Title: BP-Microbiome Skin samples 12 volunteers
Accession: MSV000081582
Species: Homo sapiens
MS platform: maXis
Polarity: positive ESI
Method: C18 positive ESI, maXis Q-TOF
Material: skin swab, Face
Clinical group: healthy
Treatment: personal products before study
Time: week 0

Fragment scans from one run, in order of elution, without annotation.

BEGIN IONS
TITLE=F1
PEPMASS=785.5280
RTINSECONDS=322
245.094 3
265.991 2
267.231 2
268.262 100
269.266 33
271.138 2
277.175 3
296.864 2
323.129 2
371.326 63
371.411 2
372.326 19
373.333 8
375.256 2
437.195 5
438.250 2
754.367 2
END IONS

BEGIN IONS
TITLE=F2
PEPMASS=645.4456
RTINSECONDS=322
126.054 9
206.052 10
228.270 8
229.094 8
230.245 10
232.073 8
232.119 9
268.266 14
269.267 9
279.194 8
309.105 8
335.303 11
365.299 8
367.319 8
392.860 10
393.307 100
394.306 44
394.316 19
439.283 10
488.979 9
605.207 8
643.338 8
END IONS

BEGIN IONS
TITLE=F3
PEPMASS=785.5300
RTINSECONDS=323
268.263 89
269.267 12
269.301 7
275.935 7
290.249 7
297.114 6
319.943 9
338.879 7
371.327 47
372.323 14
393.306 9
395.666 7
411.222 6
436.911 8
437.194 100
437.277 7
438.198 16
438.280 7
439.191 8
455.543 8
661.148 7
782.460 7
END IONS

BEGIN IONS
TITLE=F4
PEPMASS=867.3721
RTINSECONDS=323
186.108 15
216.119 15
268.260 19
375.179 15
393.310 41
394.315 16
403.279 15
412.029 17
419.210 16
437.188 30
451.299 16
453.165 100
453.229 17
454.178 24
455.170 17
513.266 21
689.232 17
721.953 15
745.701 15
772.140 18
824.898 18
826.817 15
END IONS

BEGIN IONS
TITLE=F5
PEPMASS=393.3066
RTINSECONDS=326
139.109 28
149.024 22
151.050 27
170.994 25
201.150 19
214.160 29
249.182 21
266.977 25
269.272 18
290.243 25
291.249 25
333.086 23
335.325 26
347.241 19
355.288 22
357.247 19
368.204 20
371.219 33
387.171 23
391.207 17
391.246 15
393.308 100
END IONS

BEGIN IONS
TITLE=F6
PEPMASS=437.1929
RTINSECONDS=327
141.095 47
158.962 42
173.095 40
207.109 43
213.032 48
240.082 58
241.183 40
266.153 63
280.115 49
298.194 59
300.037 42
323.226 48
336.162 53
337.158 47
362.867 48
386.280 54
394.690 39
411.311 43
421.341 40
421.864 41
435.276 68
437.196 100
END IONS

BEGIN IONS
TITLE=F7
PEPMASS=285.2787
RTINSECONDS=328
89.064 49
95.081 27
99.118 52
135.075 55
135.115 48
139.109 51
163.127 28
178.980 33
183.171 32
200.094 34
215.197 51
240.233 42
243.206 11
245.091 32
263.000 57
267.029 54
269.259 10
285.280 100
END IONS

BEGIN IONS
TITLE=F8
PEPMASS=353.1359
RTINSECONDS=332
157.093 25
171.119 38
187.099 20
213.141 38
227.130 23
229.181 24
263.155 19
269.213 30
291.181 9
291.225 20
293.030 19
313.317 20
328.872 17
331.216 21
335.120 13
335.248 14
337.205 20
353.136 100
END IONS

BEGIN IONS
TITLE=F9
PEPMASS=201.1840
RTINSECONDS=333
95.081 67
109.099 42
112.074 40
117.093 100
131.951 49
146.964 74
158.962 54
165.164 40
165.973 43
168.051 86
183.136 26
199.103 36
END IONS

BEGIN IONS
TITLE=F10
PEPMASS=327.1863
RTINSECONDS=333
97.104 29
118.121 24
121.098 27
144.034 34
161.024 25
163.144 30
177.088 35
177.131 34
183.174 100
184.179 29
200.111 29
200.195 28
201.181 86
202.217 33
219.191 27
237.232 37
267.270 34
268.264 73
284.259 25
285.275 34
289.177 33
311.133 36
END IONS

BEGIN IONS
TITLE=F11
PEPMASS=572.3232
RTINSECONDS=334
85.105 22
120.955 44
122.953 20
159.125 23
186.124 20
208.964 24
227.124 17
244.230 16
252.134 27
285.188 20
289.145 100
291.147 22
304.183 21
307.156 19
311.125 20
331.180 18
341.126 17
345.143 15
406.747 24
429.241 17
457.292 19
559.361 16
END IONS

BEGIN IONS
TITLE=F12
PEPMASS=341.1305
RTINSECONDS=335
99.122 9
106.940 11
136.923 18
144.105 5
154.933 46
158.156 21
172.943 16
174.947 27
176.069 22
190.954 16
213.140 20
214.142 18
240.231 35
247.206 22
261.931 21
279.194 21
287.118 23
307.137 13
323.122 17
328.000 8
339.263 11
341.128 100
END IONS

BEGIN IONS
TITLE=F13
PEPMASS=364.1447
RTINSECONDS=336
100.114 21
150.096 21
154.931 29
173.158 23
179.978 22
184.141 23
190.954 23
197.116 22
208.964 22
210.971 34
235.154 36
261.159 21
279.805 21
283.702 25
305.109 41
341.132 100
341.181 28
343.161 24
347.203 22
359.132 21
362.182 25
364.148 32
END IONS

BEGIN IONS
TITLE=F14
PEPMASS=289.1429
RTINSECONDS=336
81.065 32
87.047 31
120.957 100
139.111 30
175.015 28
177.128 37
184.079 27
214.128 28
258.084 19
273.214 34
END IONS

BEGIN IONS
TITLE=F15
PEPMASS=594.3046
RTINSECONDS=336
120.955 13
125.098 20
142.934 14
147.115 14
164.103 14
173.121 13
239.146 17
245.770 13
279.227 12
282.278 13
300.288 15
311.124 100
312.129 24
313.124 19
325.251 12
327.093 15
329.128 22
443.061 13
516.319 12
518.842 13
561.333 15
591.416 14
END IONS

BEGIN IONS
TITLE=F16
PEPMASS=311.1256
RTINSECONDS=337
81.072 32
99.112 36
101.057 30
125.094 14
153.089 14
155.145 36
159.112 41
199.075 14
200.232 24
221.154 22
251.235 30
268.259 23
273.204 35
289.308 26
295.228 23
300.984 4
311.129 100
END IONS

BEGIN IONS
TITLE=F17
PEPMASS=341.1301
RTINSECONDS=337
101.059 33
104.069 19
136.919 56
141.092 24
142.935 25
152.146 23
153.124 27
154.933 22
163.073 30
172.941 52
190.955 26
198.108 22
240.225 31
243.167 25
267.273 15
275.182 26
276.199 21
289.143 29
305.109 13
323.113 26
325.183 26
341.129 100
END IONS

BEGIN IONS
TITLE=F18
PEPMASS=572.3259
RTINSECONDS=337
120.957 35
130.097 19
136.918 26
138.968 17
154.930 16
190.953 15
247.140 20
266.204 26
289.143 100
290.148 33
291.143 41
306.166 18
323.104 16
341.082 14
350.977 16
373.298 24
505.280 26
533.177 14
535.378 28
538.948 20
570.403 25
572.327 14
END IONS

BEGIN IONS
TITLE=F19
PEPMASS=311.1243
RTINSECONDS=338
95.086 35
103.076 30
112.076 37
135.089 32
142.944 55
205.102 52
227.070 46
267.036 4
268.261 31
270.242 43
293.212 37
299.149 50
311.126 100
END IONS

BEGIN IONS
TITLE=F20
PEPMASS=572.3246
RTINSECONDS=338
110.058 21
120.959 34
141.088 21
158.083 19
190.961 15
289.143 100
290.143 52
291.152 22
302.131 14
304.187 13
304.228 18
341.130 11
359.132 15
376.211 13
384.247 12
386.225 14
398.233 18
445.265 18
517.295 14
529.282 20
529.630 14
570.275 19
END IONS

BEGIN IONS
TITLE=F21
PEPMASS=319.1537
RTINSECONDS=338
129.101 25
151.091 17
157.145 19
235.203 25
236.935 12
238.047 16
239.196 100
239.294 6
240.201 41
242.147 18
245.220 22
271.177 17
281.220 18
300.206 14
300.264 9
302.137 15
317.186 14
317.324 17
END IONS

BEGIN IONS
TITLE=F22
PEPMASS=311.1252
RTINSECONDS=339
91.058 20
105.071 15
130.946 3
139.102 21
142.939 23
158.158 23
159.115 13
164.106 16
165.026 22
190.132 23
192.133 22
219.216 21
227.073 10
253.212 23
268.115 14
268.272 17
293.216 34
295.227 26
311.126 100
END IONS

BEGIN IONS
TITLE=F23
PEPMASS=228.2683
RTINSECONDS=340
108.042 28
120.087 21
121.102 23
130.011 15
130.095 32
145.097 23
163.157 21
168.108 17
175.144 23
209.151 23
209.191 18
212.232 19
217.035 24
228.267 100
END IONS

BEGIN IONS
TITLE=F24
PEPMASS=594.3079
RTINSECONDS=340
135.115 9
142.938 11
156.958 10
190.955 10
245.135 10
249.028 13
273.168 13
274.887 9
283.037 12
289.139 9
291.153 8
292.142 12
308.166 11
311.127 100
312.126 14
313.120 10
313.130 10
327.097 9
329.149 12
330.144 9
371.139 11
547.292 10
END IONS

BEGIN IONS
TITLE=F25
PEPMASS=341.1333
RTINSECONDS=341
107.067 23
116.945 18
136.920 36
136.935 32
154.935 30
172.943 46
174.976 30
190.951 65
204.144 33
240.232 40
282.191 25
295.147 26
296.244 27
305.106 29
307.109 29
310.046 26
317.200 38
319.143 30
323.118 29
339.183 30
339.274 32
341.132 100
END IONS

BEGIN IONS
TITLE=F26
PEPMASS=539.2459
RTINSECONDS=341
143.104 33
177.112 34
241.145 38
245.938 22
265.171 38
285.171 39
311.143 25
332.070 28
332.320 33
353.234 25
371.112 29
405.974 16
415.275 12
454.215 31
484.982 28
491.770 28
511.142 35
513.338 21
521.282 22
523.244 30
534.063 38
539.248 100
END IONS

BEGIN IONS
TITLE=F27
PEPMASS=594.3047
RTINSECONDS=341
115.082 13
138.098 11
142.934 10
146.090 11
173.952 9
174.976 9
180.098 9
194.069 11
200.072 11
242.128 9
289.139 11
290.151 9
291.164 10
307.179 9
309.147 10
311.127 100
312.127 24
313.122 8
313.863 9
329.138 13
335.222 9
341.133 11
END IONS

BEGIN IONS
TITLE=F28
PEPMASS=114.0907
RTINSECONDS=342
105.945 14
114.091 100
END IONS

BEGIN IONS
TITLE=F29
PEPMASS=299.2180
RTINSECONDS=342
82.003 14
101.021 10
103.072 11
110.067 11
151.145 12
155.140 11
205.162 10
239.234 10
240.233 8
243.004 11
253.212 15
257.255 17
275.258 12
281.140 6
282.281 11
284.024 11
292.230 1
295.875 12
299.220 100
END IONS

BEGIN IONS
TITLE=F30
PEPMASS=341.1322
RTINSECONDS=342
106.047 18
113.135 24
131.945 22
135.936 26
136.921 26
154.933 42
172.941 22
190.950 18
196.121 22
209.171 17
215.200 26
240.229 66
243.153 17
277.171 23
321.235 23
322.240 21
322.269 19
323.125 22
325.112 21
327.140 22
337.855 22
341.132 100
END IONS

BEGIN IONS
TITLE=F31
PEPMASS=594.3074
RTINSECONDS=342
142.936 18
147.099 9
172.091 8
176.967 13
188.103 8
238.145 8
258.279 9
289.141 10
300.847 8
311.126 100
312.133 28
314.328 7
325.263 7
327.108 9
352.154 11
355.079 10
406.788 8
443.057 9
463.267 9
575.345 8
577.356 8
579.302 7
END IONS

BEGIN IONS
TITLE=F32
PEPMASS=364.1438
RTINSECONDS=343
80.993 44
133.109 42
134.086 38
136.923 46
154.930 72
167.140 34
172.944 100
174.939 33
191.114 44
235.862 49
239.152 29
245.113 29
271.236 30
283.264 31
305.113 33
307.270 37
323.122 68
341.128 90
342.133 53
348.323 28
359.141 38
364.139 34
END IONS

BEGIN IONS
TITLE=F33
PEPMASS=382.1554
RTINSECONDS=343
85.100 26
89.056 19
90.063 28
115.076 18
133.086 50
172.940 25
190.941 19
223.148 20
241.152 18
259.223 17
305.151 26
307.099 21
312.185 16
321.263 15
323.112 24
341.131 52
364.141 20
365.290 100
366.289 16
375.109 16
377.952 28
382.152 41
END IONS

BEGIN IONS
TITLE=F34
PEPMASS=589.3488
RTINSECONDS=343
120.953 16
174.976 18
191.145 17
199.134 22
239.125 19
283.097 17
283.987 30
289.144 100
290.152 35
291.137 33
291.758 17
309.161 20
341.123 31
359.143 22
383.234 17
397.222 17
421.076 19
525.124 23
536.335 18
555.761 17
560.754 16
569.985 17
END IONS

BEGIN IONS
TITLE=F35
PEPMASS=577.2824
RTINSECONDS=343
142.933 18
205.162 16
209.156 23
227.127 11
231.033 14
259.296 15
273.171 16
283.127 15
291.146 26
311.127 100
312.129 14
313.197 29
357.209 14
366.226 14
377.879 23
379.105 19
475.338 16
477.299 20
519.310 19
523.322 15
561.517 13
577.275 19
END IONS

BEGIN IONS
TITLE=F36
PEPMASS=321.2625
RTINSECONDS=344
89.067 36
90.067 24
133.087 26
175.076 19
177.117 24
190.952 28
195.124 100
196.129 32
231.105 25
239.192 15
241.065 15
242.147 14
259.229 12
273.109 19
277.237 19
281.124 12
285.181 16
303.061 19
305.245 22
321.259 73
END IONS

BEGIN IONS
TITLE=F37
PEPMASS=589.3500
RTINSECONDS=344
101.059 27
120.955 38
169.197 21
178.111 20
208.967 34
211.107 18
227.127 25
235.127 19
266.205 18
289.142 100
290.171 28
291.142 20
292.897 21
293.203 20
295.184 27
306.183 23
325.840 19
341.129 20
476.362 28
494.980 19
504.284 18
573.322 20
END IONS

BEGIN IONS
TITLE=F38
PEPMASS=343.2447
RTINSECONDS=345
89.051 3
106.048 13
163.073 9
234.070 7
240.232 11
254.254 10
255.233 11
255.761 2
256.228 10
259.088 6
271.226 5
277.211 8
287.327 7
288.042 3
293.047 4
308.190 5
341.020 5
341.152 12
341.266 7
343.245 100
END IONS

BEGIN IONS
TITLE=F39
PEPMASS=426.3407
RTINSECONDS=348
89.058 32
118.093 41
133.086 81
133.105 37
177.114 59
191.145 31
233.936 32
241.146 33
259.024 23
278.046 22
283.174 45
301.016 27
321.304 26
322.308 30
324.231 35
341.126 34
342.122 35
367.216 31
409.313 100
410.318 51
423.167 23
426.338 82
END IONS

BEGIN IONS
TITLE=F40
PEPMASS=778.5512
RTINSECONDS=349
88.048 34
117.091 49
120.986 25
133.090 30
135.098 31
147.115 23
152.154 29
166.093 28
177.112 27
215.191 30
268.861 28
286.943 35
296.857 26
371.135 22
382.857 23
463.815 26
527.094 29
684.339 24
707.449 28
761.511 23
776.520 26
778.542 100
END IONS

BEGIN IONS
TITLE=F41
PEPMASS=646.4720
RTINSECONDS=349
89.056 42
147.062 33
198.893 29
212.992 40
221.160 47
231.069 29
297.227 36
329.132 37
342.939 39
343.138 31
382.103 42
385.167 52
398.427 35
401.234 33
431.060 31
504.285 38
589.803 33
629.445 29
643.369 36
643.419 33
644.357 29
646.476 100
END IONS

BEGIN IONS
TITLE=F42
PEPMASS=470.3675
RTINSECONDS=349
80.945 52
89.058 79
117.095 58
214.139 70
215.095 94
215.200 56
254.117 67
255.091 56
287.172 62
309.182 55
361.203 57
365.268 62
386.174 62
394.682 67
406.315 48
409.305 58
423.176 47
425.305 57
452.095 51
452.218 87
468.132 97
468.274 100
END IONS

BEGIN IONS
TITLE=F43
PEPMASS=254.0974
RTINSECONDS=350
97.098 23
125.096 37
134.879 23
135.115 13
152.976 20
157.160 15
172.095 100
172.119 28
173.099 31
181.162 30
196.907 19
220.139 23
220.174 18
230.004 26
231.998 26
236.207 35
237.232 20
239.152 27
240.933 34
241.124 9
241.853 20
254.096 28
END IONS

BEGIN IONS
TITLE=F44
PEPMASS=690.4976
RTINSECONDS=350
89.054 32
133.084 62
139.046 41
265.163 56
267.130 46
276.169 32
306.024 35
311.171 37
343.138 30
365.014 30
365.230 35
417.125 30
467.298 36
509.180 28
516.749 29
569.905 30
602.271 34
634.195 30
636.078 30
654.194 40
673.472 37
690.499 100
END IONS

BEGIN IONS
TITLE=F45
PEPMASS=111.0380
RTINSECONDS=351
79.055 32
88.001 100
88.022 54
90.006 60
96.008 58
97.030 57
97.991 42
99.012 99
99.945 47
100.011 65
100.035 69
106.031 53
END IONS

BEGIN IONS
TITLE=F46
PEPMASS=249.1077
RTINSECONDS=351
97.997 49
127.058 63
133.927 41
137.135 46
153.836 19
160.988 16
166.950 38
172.098 42
191.079 31
195.017 37
209.948 49
249.107 100
END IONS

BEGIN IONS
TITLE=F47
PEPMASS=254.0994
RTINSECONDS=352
87.040 22
89.054 8
95.021 30
97.100 20
111.078 45
125.092 26
135.038 10
141.088 17
149.131 26
159.082 27
163.045 33
167.137 12
172.096 100
173.095 23
185.985 40
194.086 37
198.089 11
220.017 27
237.161 27
237.229 11
243.144 33
254.099 77
END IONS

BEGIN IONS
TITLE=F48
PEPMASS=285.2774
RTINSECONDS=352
97.117 50
137.130 88
156.105 43
167.140 100
171.051 72
184.181 73
234.868 10
241.084 87
247.240 82
268.307 42
269.207 57
END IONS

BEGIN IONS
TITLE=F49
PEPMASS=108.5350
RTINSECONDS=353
87.003 26
96.009 100
98.015 89
98.966 41
END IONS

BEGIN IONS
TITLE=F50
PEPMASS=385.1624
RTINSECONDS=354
133.084 11
142.936 19
142.952 12
151.067 8
151.099 8
243.224 9
269.252 6
281.350 6
283.187 6
284.228 8
285.134 6
301.212 8
305.196 8
305.262 17
321.220 7
341.232 8
344.217 9
345.188 8
349.281 7
367.281 7
383.359 7
385.163 100
END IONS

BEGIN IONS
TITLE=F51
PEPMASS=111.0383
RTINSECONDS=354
79.019 95
88.028 100
89.024 70
96.006 88
97.025 88
98.007 85
106.037 85
END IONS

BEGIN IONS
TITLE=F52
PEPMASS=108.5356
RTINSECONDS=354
96.012 78
97.027 100
106.033 86
END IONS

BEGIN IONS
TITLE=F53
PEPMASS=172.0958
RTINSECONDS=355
86.060 35
87.042 42
89.942 49
101.940 26
117.929 27
130.058 48
130.967 100
148.990 45
149.938 30
150.979 36
153.129 37
156.065 28
END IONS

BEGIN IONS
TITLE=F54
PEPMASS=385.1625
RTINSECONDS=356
85.028 10
99.077 9
142.943 13
144.927 9
151.095 25
170.007 11
185.019 11
218.887 8
231.087 9
261.053 12
265.867 9
269.250 10
287.101 8
289.954 8
311.185 8
329.839 9
332.211 11
349.277 9
365.202 12
366.888 8
380.278 9
385.164 100
END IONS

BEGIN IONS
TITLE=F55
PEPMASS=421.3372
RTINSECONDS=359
116.119 30
168.136 20
177.091 25
202.987 17
272.961 24
273.171 38
277.161 20
301.992 20
306.145 19
309.172 20
317.208 19
318.273 27
320.288 23
327.248 19
335.215 19
339.263 17
360.214 17
363.333 23
382.270 17
396.165 18
398.134 18
421.335 100
END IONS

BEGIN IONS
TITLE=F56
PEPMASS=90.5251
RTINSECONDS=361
79.015 50
86.934 5
88.021 100
END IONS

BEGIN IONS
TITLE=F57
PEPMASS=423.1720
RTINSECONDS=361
109.099 7
227.124 7
229.144 10
245.091 7
247.158 13
265.178 8
287.249 7
291.188 14
317.195 14
325.234 7
327.250 100
328.252 13
344.223 12
361.228 28
367.140 8
385.292 10
388.247 8
398.169 7
405.205 8
407.205 45
408.205 7
423.173 30
END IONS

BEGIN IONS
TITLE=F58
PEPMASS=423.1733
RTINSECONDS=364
179.110 21
209.122 21
227.135 51
227.163 22
245.976 23
247.164 33
255.164 21
283.070 21
291.174 30
317.195 20
327.249 73
328.253 46
328.313 24
341.196 23
341.251 25
343.220 24
345.254 21
361.221 35
369.146 22
407.206 52
407.260 22
423.174 100
END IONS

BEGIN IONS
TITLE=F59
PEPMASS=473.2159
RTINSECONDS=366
99.114 3
129.074 3
133.087 3
142.937 4
153.954 4
155.029 3
155.101 5
195.117 3
238.157 3
241.133 3
349.226 3
351.268 3
353.263 4
354.255 3
383.118 4
392.182 4
393.266 5
393.318 10
394.330 7
459.280 4
471.197 5
473.216 100
END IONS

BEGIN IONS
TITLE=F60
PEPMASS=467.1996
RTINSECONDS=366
101.057 11
183.171 10
205.031 11
207.057 12
210.052 10
227.141 13
228.992 10
239.148 12
245.141 14
247.161 10
256.955 11
257.159 12
273.173 22
361.224 24
371.277 13
385.159 10
385.316 15
387.250 28
405.251 21
424.154 14
465.234 12
467.196 100
END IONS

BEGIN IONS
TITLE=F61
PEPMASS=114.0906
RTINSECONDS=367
96.074 8
114.090 100
END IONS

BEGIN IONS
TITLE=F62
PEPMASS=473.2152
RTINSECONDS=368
124.987 8
133.088 10
142.942 7
177.114 7
188.109 12
188.933 7
203.097 7
221.137 7
242.286 8
273.168 7
302.701 8
314.162 7
329.193 10
333.027 7
346.937 7
349.199 10
393.321 41
394.322 15
421.219 13
450.192 9
467.199 7
473.216 100
END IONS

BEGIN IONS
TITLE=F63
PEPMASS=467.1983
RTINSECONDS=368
158.061 27
200.010 27
207.051 30
209.119 24
241.081 22
273.171 22
331.987 27
344.217 22
361.229 23
363.235 26
367.149 24
385.148 22
387.245 22
388.259 24
405.250 22
407.253 24
427.094 28
431.018 23
465.162 38
465.238 21
465.272 23
467.198 100
END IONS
